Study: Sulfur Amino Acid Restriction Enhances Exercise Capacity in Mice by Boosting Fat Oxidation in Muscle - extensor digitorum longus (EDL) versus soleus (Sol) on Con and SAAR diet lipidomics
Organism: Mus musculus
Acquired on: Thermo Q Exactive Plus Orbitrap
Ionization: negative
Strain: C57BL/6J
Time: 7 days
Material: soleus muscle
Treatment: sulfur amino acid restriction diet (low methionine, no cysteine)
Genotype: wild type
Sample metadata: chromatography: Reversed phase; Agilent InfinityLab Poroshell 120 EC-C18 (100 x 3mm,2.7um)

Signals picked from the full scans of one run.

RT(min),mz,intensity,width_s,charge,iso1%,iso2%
13.79,738.508,8.0e6,11,1,45,12
13.82,688.492,2.8e6,15,1,45,10
13.82,850.561,2.1e6,15,1,56,-
13.82,863.770,1.4e6,15,-,-,-
13.86,816.576,5.4e7,14,1,50,14
13.86,662.327,2.3e6,10,1,30,6
13.88,409.311,2.2e7,8,1,31,5
13.91,840.576,3.7e7,11,1,52,-
13.91,686.309,2.0e6,8,1,32,-
13.93,745.609,5.9e6,10,-,-,-
13.93,680.318,3.7e6,10,1,36,-
13.93,729.615,3.6e6,11,1,48,14
13.95,854.571,5.1e7,7,1,55,17
13.95,788.522,2.7e7,6,1,45,-
13.95,836.524,1.1e7,12,1,54,16
13.95,774.508,8.3e6,14,1,52,15
13.95,744.498,7.7e6,6,1,46,17
13.95,936.551,5.3e6,7,1,55,45
13.95,489.376,4.3e6,6,-,-,-
13.95,902.591,2.2e6,8,1,59,18
13.95,732.497,1.9e6,6,1,40,-
13.95,425.364,1.7e6,7,1,35,-
13.95,720.497,1.6e6,6,1,44,-
13.95,806.533,1.5e6,6,1,53,17
13.95,824.558,1.4e6,7,1,60,39
13.95,696.498,1.4e6,6,1,49,-
13.98,812.523,3.5e7,6,1,56,16
13.98,790.537,1.0e7,7,1,42,11
13.98,746.606,7.1e6,25,1,56,19
13.98,719.587,6.7e6,10,1,42,31
13.98,830.570,4.6e6,7,1,51,16
13.98,421.226,2.9e6,12,1,21,-
13.98,806.570,1.9e6,6,1,55,-
13.98,830.533,1.5e6,6,1,51,28
13.98,742.540,1.5e6,7,1,42,-
14.00,890.591,4.2e7,11,1,56,16
14.00,735.581,1.2e7,25,1,52,37
14.00,715.613,2.6e6,41,1,47,36
14.00,834.529,2.3e6,8,1,61,-
14.00,745.529,1.8e6,6,-,-,-
14.02,762.508,3.5e8,12,1,49,13
14.02,763.603,5.6e6,25,1,29,8
14.02,742.633,2.4e6,26,-,-,-
14.05,842.591,2.4e7,17,1,54,19
14.05,774.636,2.2e6,11,1,52,17
14.07,867.594,1.6e7,12,-,-,-
14.07,916.605,3.5e6,18,1,56,21
14.07,763.179,2.1e6,10,-,-,-
14.07,515.410,2.0e6,10,1,34,-
14.09,714.508,1.2e7,17,1,47,13
14.09,762.599,1.1e7,25,-,-,-
14.09,771.661,3.7e6,15,1,54,15
14.09,703.298,2.1e6,8,1,57,19
14.12,700.324,1.6e8,11,1,31,5
14.12,738.508,1.4e7,10,1,43,-
14.12,789.612,1.4e7,10,1,45,13
14.12,312.290,3.1e6,8,1,20,-
14.12,640.303,2.1e6,10,1,28,-
14.12,859.587,2.0e6,26,1,64,-
14.12,516.288,1.8e6,11,1,29,-
14.12,844.512,1.8e6,12,1,51,15
14.12,676.279,1.5e6,10,1,38,39
14.12,720.496,1.4e6,11,1,56,-
14.16,770.512,1.3e7,10,1,48,15
14.16,452.094,7.2e6,10,1,24,61
14.16,682.334,4.7e6,10,1,33,6
14.18,792.575,6.9e7,10,1,46,13
14.21,409.405,5.2e6,14,1,32,5
14.23,739.657,5.3e6,50,1,53,-
14.23,621.582,1.6e6,11,1,48,9
14.23,523.310,1.5e6,11,1,50,13
14.25,788.524,2.1e8,11,1,50,14
14.25,759.626,2.1e7,28,1,50,14
14.25,870.527,1.4e6,11,1,50,19
14.28,848.581,2.8e7,11,1,53,-
14.28,878.591,9.6e6,11,1,52,16
14.30,339.327,3.3e7,8,1,25,3
14.30,740.524,1.3e7,14,1,45,12
14.30,830.591,2.0e6,11,1,55,15
14.32,800.581,2.9e6,10,1,50,-
14.35,850.594,9.2e6,18,1,46,-
14.35,591.572,4.9e6,11,1,41,11
14.35,838.539,4.1e6,10,1,55,13
14.35,824.580,3.7e6,11,1,48,-
14.35,590.286,1.4e6,10,1,34,-
14.39,818.591,1.4e8,11,1,49,14
14.42,794.547,1.5e6,11,1,46,36
14.44,517.426,2.3e7,7,1,37,7
14.44,874.596,2.3e6,11,1,52,-
14.44,900.594,2.2e6,11,1,51,15
14.44,690.509,1.7e6,10,1,42,10
14.44,814.333,1.7e6,29,1,35,-
14.46,423.421,4.0e6,14,1,28,5
14.51,776.523,2.6e7,11,1,47,13
14.53,814.539,4.1e6,11,1,50,14
14.55,746.513,3.3e8,10,1,47,15
14.55,694.271,3.8e7,7,1,29,34
14.55,765.526,1.1e7,10,-,-,-
14.55,283.264,1.1e7,11,-,-,-
14.55,311.169,5.3e6,8,1,20,6
14.55,325.184,5.1e6,8,1,22,5
14.55,421.226,5.1e6,10,1,22,4
14.55,721.289,4.4e6,8,1,30,5
14.55,339.200,3.5e6,8,1,25,5
14.55,297.153,2.9e6,8,1,16,6
14.55,828.515,2.5e6,10,1,54,17
14.55,265.148,2.3e6,8,1,11,-
14.55,752.523,2.1e6,8,1,48,14
14.55,747.168,1.8e6,10,-,-,-
14.55,281.248,1.8e6,17,1,17,-
14.55,256.236,1.5e6,12,1,13,-
14.58,718.315,2.5e8,11,1,32,6
14.58,312.291,5.3e6,11,1,25,1
14.58,852.609,2.6e6,11,1,47,-
14.58,718.933,1.5e6,11,1,30,-
14.58,577.448,1.5e6,8,1,49,5
14.60,722.513,4.2e7,8,1,44,-
14.60,698.514,1.2e7,8,1,43,13
14.62,716.524,1.3e7,10,1,44,12
14.62,501.394,1.8e6,8,1,38,-
14.62,802.538,1.5e6,11,1,55,14
14.67,892.607,1.8e8,14,1,57,18
14.67,596.526,4.3e6,12,1,39,10
14.69,772.528,8.6e7,11,1,50,16
14.76,844.608,3.8e7,12,1,51,15
14.76,749.532,1.9e7,10,1,41,16
14.78,868.608,3.3e7,10,1,54,19
14.78,724.528,7.1e6,10,1,49,12
14.81,353.342,4.8e6,8,1,24,4
14.81,760.530,3.7e6,8,-,-,-
14.81,918.622,2.2e6,7,1,57,21
14.83,818.567,2.0e6,8,1,58,20
14.90,622.542,2.1e6,11,1,38,9
14.92,790.539,5.1e8,14,1,50,14
14.95,637.360,9.5e6,11,1,51,21
14.97,761.533,1.9e6,12,-,-,-
14.99,766.540,6.3e7,11,1,50,-
14.99,742.539,2.3e7,12,1,44,12
14.99,817.641,1.6e6,12,1,56,-
15.01,543.441,1.7e6,10,1,38,-
15.04,816.554,6.3e6,11,1,55,-
15.04,872.542,1.9e6,21,1,50,-
15.06,595.542,1.6e7,11,1,41,9
15.06,598.517,3.2e6,10,1,37,7
15.06,663.629,1.5e6,11,1,43,13
15.08,832.323,1.4e7,12,1,38,8
15.08,820.607,1.1e7,10,1,50,15
15.08,870.623,9.8e6,11,1,56,16
15.11,906.622,7.8e6,11,1,54,17
15.11,610.542,1.5e6,8,1,35,-
15.13,700.529,2.0e7,10,1,42,15
15.13,876.612,2.0e6,11,1,55,-
15.15,894.623,2.5e7,11,1,54,-
15.15,858.623,1.9e6,11,1,47,15
15.15,762.544,1.4e6,12,1,47,-
15.18,563.342,7.0e7,10,1,48,15
15.20,451.452,4.6e6,14,1,33,6
15.20,633.619,4.2e6,11,1,48,11
15.20,843.659,2.0e6,12,1,50,16
15.20,878.627,1.6e6,11,1,55,18
15.20,561.453,1.6e6,8,1,38,-
15.22,846.623,5.7e7,10,1,50,15
15.22,920.638,4.4e6,10,1,62,20
15.22,715.613,2.3e6,8,1,45,-
15.22,928.625,1.7e6,10,1,49,14
15.25,768.555,1.0e7,8,1,45,12
15.27,367.358,1.7e7,10,1,25,3
15.27,726.545,1.5e7,17,1,45,12
15.27,869.675,9.4e6,10,1,52,15
15.27,718.540,4.0e6,8,1,43,9
15.29,804.554,2.5e7,10,1,51,14
15.34,774.545,1.2e8,11,1,50,-
15.34,792.554,5.2e7,11,1,50,-
15.34,739.657,7.1e6,49,1,49,12
15.34,649.505,4.4e6,11,1,43,12
15.36,545.457,2.8e7,10,1,40,8
15.36,760.630,1.8e7,21,-,-,-
15.36,896.637,5.2e6,14,1,52,17
15.36,780.554,2.5e6,12,1,50,-
15.36,856.548,2.0e6,14,1,51,-
15.36,621.474,1.7e6,18,1,44,-
15.38,746.346,3.1e6,10,1,35,6
15.38,723.662,2.7e6,53,-,-,-
15.38,831.660,2.0e6,12,1,53,14
15.41,750.545,1.9e7,11,1,46,-
15.41,465.468,3.0e6,17,1,36,6
15.43,859.588,3.5e6,40,1,69,23
15.45,744.556,1.5e7,11,1,45,11
15.45,605.479,3.0e6,10,1,45,11
15.45,800.560,2.2e6,11,1,49,-
15.50,624.558,4.9e7,10,1,42,10
15.50,627.532,1.5e7,14,1,43,9
15.50,600.513,9.6e6,15,1,43,32
15.50,872.639,5.5e6,14,1,57,16
15.50,564.537,4.0e6,10,1,39,8
15.50,724.522,3.8e6,10,1,39,-
15.50,920.638,3.6e6,11,1,55,-
15.52,723.521,4.6e6,8,-,-,-
15.55,776.558,2.8e7,26,1,49,-
15.55,794.570,1.1e7,15,1,49,13
15.55,699.605,3.8e6,10,1,47,15
15.57,857.676,2.5e6,19,-,-,-
15.57,858.563,1.4e6,14,-,-,-
15.59,675.522,7.4e6,8,1,42,11
15.64,762.601,3.4e7,37,1,51,13
15.64,746.606,1.1e7,19,1,50,-
15.64,742.632,6.0e6,47,-,-,-
15.64,715.614,5.0e6,21,1,43,40
15.64,860.639,2.3e6,11,1,55,-
15.64,718.575,1.7e6,19,-,-,-
15.64,726.638,1.6e6,36,-,-,-
15.64,702.580,1.5e6,14,1,48,-
15.66,735.582,2.8e7,18,1,49,38
15.66,778.573,1.2e7,11,1,45,11
15.66,770.571,8.6e6,8,1,46,11
15.66,719.587,8.2e6,14,1,49,35
15.66,311.169,5.0e6,7,1,16,7
15.66,421.227,4.8e6,12,1,23,4
15.66,325.185,4.3e6,8,1,19,-
15.66,601.461,4.0e6,7,1,35,33
15.66,651.477,3.7e6,6,1,48,29
15.66,339.200,3.1e6,7,1,19,6
15.66,842.630,2.7e6,7,1,49,30
15.66,297.153,2.4e6,8,1,16,12
15.66,265.148,2.1e6,8,1,11,-
15.69,818.571,2.4e7,8,1,52,16
15.69,788.560,6.8e6,7,1,51,12
15.69,752.560,5.4e6,8,1,51,14
15.69,806.571,3.7e6,7,1,50,14
15.69,625.506,2.2e6,11,1,37,-
15.69,435.203,1.4e6,8,1,29,-
15.71,702.546,1.2e7,7,1,41,11
15.71,821.631,5.9e6,7,1,49,39
15.71,748.613,1.5e6,19,1,23,-
15.73,845.676,5.4e7,10,1,52,15
15.73,381.374,6.5e6,10,1,27,4
15.73,848.649,3.7e6,15,1,50,-
15.73,927.678,2.7e6,8,1,52,18
15.73,844.588,2.0e6,10,-,-,-
15.78,705.677,3.6e6,8,1,51,12
15.78,834.623,2.4e6,10,1,57,43
15.80,871.691,6.5e7,13,1,55,16
15.80,859.589,2.8e6,32,1,64,-
15.80,847.646,2.7e6,15,-,-,-
15.80,798.645,2.1e6,11,1,50,16
15.82,858.668,6.1e6,11,1,54,16
15.82,953.694,3.0e6,14,1,59,19
15.85,738.346,2.8e6,11,1,33,9
15.85,599.529,2.4e6,10,1,43,31
15.87,623.574,2.0e7,11,1,42,9
15.87,699.522,1.1e7,10,1,46,-
15.87,626.549,5.7e6,10,1,38,9
15.89,728.561,1.9e7,10,1,46,13
15.94,651.521,1.3e7,11,1,43,10
15.94,675.521,1.8e6,10,1,48,-
15.96,778.575,7.1e6,10,1,51,-
15.96,874.656,5.0e6,11,1,51,17
15.99,675.667,2.9e6,10,1,48,12
16.01,725.537,7.9e6,10,1,49,-
16.03,842.673,2.6e6,8,1,53,14
16.06,751.575,2.3e6,40,1,46,-
16.08,677.537,1.9e7,11,1,45,11
16.08,802.576,1.4e7,10,1,53,-
16.08,493.499,3.6e6,14,1,36,6
16.08,701.537,3.3e6,8,1,44,13
16.10,859.692,2.6e7,11,1,55,16
16.10,868.689,3.9e6,10,1,56,17
16.10,707.668,2.4e6,13,1,49,13
16.10,844.645,1.4e6,11,1,70,45
16.13,772.587,3.8e6,10,1,46,15
16.13,835.647,2.0e6,13,1,54,48
16.13,941.694,1.8e6,13,1,57,18
16.15,754.577,1.7e6,11,1,48,-
16.17,395.389,9.8e6,10,1,28,4
16.17,661.440,1.7e6,8,1,43,9
16.20,804.589,3.2e6,20,1,48,-
16.20,727.553,1.7e6,11,-,-,-
16.24,730.612,2.2e6,13,1,49,12
16.27,727.637,1.3e7,14,1,51,14
16.27,652.589,4.6e6,10,1,46,-
16.27,507.515,2.0e6,21,1,38,6
16.29,627.522,4.4e6,11,1,39,8
16.38,629.493,1.6e6,8,1,41,32
16.38,856.689,1.5e6,10,1,52,13
16.41,653.537,1.8e7,10,1,44,10
16.41,697.545,1.5e6,10,1,43,9
16.45,873.707,4.1e7,11,1,56,16
16.45,849.663,3.2e6,14,1,56,43
16.45,678.605,3.1e6,14,1,43,11
16.45,955.710,2.6e6,13,1,58,19
16.45,876.680,1.6e6,14,1,57,16
16.52,886.699,1.7e7,10,1,54,17
16.52,862.655,5.9e6,10,1,52,40
16.52,826.677,4.3e6,10,1,57,16
16.52,707.595,2.6e6,10,1,50,12
16.52,889.672,2.2e6,10,1,56,-
16.55,704.621,1.2e7,11,1,48,13
16.57,679.553,1.3e7,14,1,44,10
16.57,409.405,4.7e6,11,1,29,5
16.57,756.592,1.5e6,11,1,43,-
16.59,766.377,7.9e6,13,1,37,10
16.59,727.553,6.4e6,10,1,53,-
16.61,651.605,1.1e7,11,1,46,11
16.61,666.605,2.3e6,10,1,44,10
16.66,703.553,1.8e7,8,1,48,-
16.66,717.713,1.8e6,10,1,55,16
16.68,566.552,2.2e6,10,1,39,9
16.71,870.705,8.3e6,10,1,57,17
16.71,846.660,3.8e6,10,1,53,43
16.78,692.621,4.1e6,15,1,48,12
16.80,887.723,1.7e6,13,-,-,-
16.82,683.196,3.3e6,11,1,39,66
16.85,535.546,2.1e6,14,1,37,9
16.87,705.565,2.4e6,22,1,47,12
16.89,755.668,2.2e6,13,1,56,16
16.94,680.621,4.2e7,8,1,47,12
16.94,423.421,5.3e6,10,1,30,5
16.94,656.577,3.9e6,8,1,44,32
16.94,620.599,2.7e6,8,1,46,11
16.96,683.595,6.6e6,10,1,46,17
16.99,706.636,7.3e7,10,1,49,13
16.99,709.610,7.3e6,10,1,48,12
16.99,682.592,6.4e6,10,-,-,-
16.99,646.614,4.3e6,10,1,43,10
16.99,655.553,3.5e6,11,1,31,7
17.08,681.569,2.9e6,11,1,27,-
17.13,917.708,1.4e6,15,1,56,-
17.24,694.637,3.2e7,10,1,47,12
17.24,794.409,1.3e7,13,1,38,11
17.24,745.455,3.1e6,10,1,62,24
17.24,697.611,2.9e6,10,1,45,-
17.24,670.592,2.7e6,10,1,42,31
17.24,634.614,1.9e6,10,1,46,11
17.24,797.382,1.6e6,11,1,36,11
17.27,759.759,1.8e6,8,1,53,15
17.29,437.436,4.6e6,15,1,32,6
17.29,943.725,2.0e6,14,1,62,-
17.31,594.583,1.9e6,8,1,40,9
17.31,930.717,1.5e6,13,1,65,20
17.43,623.610,2.0e6,10,1,45,11
17.48,969.740,2.0e6,14,1,66,-
17.50,919.724,3.1e6,13,1,59,-
17.52,684.609,5.6e6,8,1,46,32
17.55,708.652,6.2e7,10,1,49,12
17.55,711.627,6.8e6,11,1,48,13
17.55,648.629,3.3e6,10,1,53,12
17.57,743.632,2.1e7,127,-,-,-
17.57,761.633,5.6e6,124,1,19,-
17.59,683.583,2.6e6,10,-,-,-
17.64,759.626,4.0e7,124,1,51,-
17.64,744.635,1.0e7,124,1,26,-
17.64,945.740,5.8e6,14,1,62,-
17.64,451.452,3.0e6,10,1,34,6
17.66,739.658,6.3e6,130,1,49,-
17.76,421.227,4.3e6,138,-,-,-
17.78,971.756,5.4e6,13,1,67,-
17.78,947.711,1.4e6,13,1,94,71
17.80,722.668,4.2e6,10,-,-,-
17.80,825.413,1.8e6,11,1,44,11
17.82,822.440,1.5e7,11,1,40,11
17.82,723.663,3.7e6,77,1,39,-
17.89,921.740,3.0e6,13,1,62,-
17.94,465.468,3.1e6,15,1,35,7
17.99,947.756,7.5e6,11,1,62,21
17.99,923.711,1.5e6,13,1,71,56
18.06,973.771,7.0e6,11,1,63,22
18.06,950.730,1.5e6,14,1,68,-
18.10,949.726,1.4e6,14,-,-,-
18.24,479.484,1.9e6,11,1,37,7
18.29,265.148,1.8e6,138,1,14,-
18.34,850.472,1.1e7,11,1,43,12
18.34,853.445,2.7e6,10,1,45,13
18.50,493.499,2.3e6,15,1,37,8
18.57,665.501,1.4e6,8,1,48,13
18.64,794.620,1.3e7,8,1,42,11
18.64,793.615,1.2e7,8,-,-,-
18.80,878.503,8.0e6,11,1,47,14
18.82,881.475,1.8e6,10,1,50,12
18.94,762.601,2.0e7,68,1,51,-
18.94,742.633,4.5e6,75,-,-,-
18.94,746.606,3.8e6,75,1,52,13
18.99,521.530,1.7e6,15,1,35,-
19.01,325.184,3.5e6,139,-,-,-
19.06,339.200,2.6e6,145,1,20,-
19.08,311.169,4.0e6,142,-,-,-
19.10,297.153,1.9e6,139,-,-,-
19.22,906.534,4.0e6,10,1,50,15
19.24,911.691,1.6e6,10,1,67,45
19.31,861.677,5.3e6,10,1,69,31
19.34,719.587,3.0e6,61,1,49,35
19.36,716.617,1.9e6,85,-,-,-
19.40,887.691,3.0e6,8,1,59,43
19.50,913.706,2.5e6,10,1,69,49
19.68,889.706,1.6e6,10,1,64,47
19.80,939.766,1.6e6,10,1,65,23
19.82,915.721,1.9e6,11,1,71,48
20.03,465.307,2.8e6,57,1,29,-
20.08,761.660,1.4e6,8,1,60,20
20.10,941.782,1.6e6,13,1,70,21
20.17,917.737,2.2e6,11,1,66,48
20.47,919.753,2.2e6,15,1,68,50
20.57,946.772,1.4e6,13,1,65,26
20.82,921.769,1.4e6,11,1,73,55
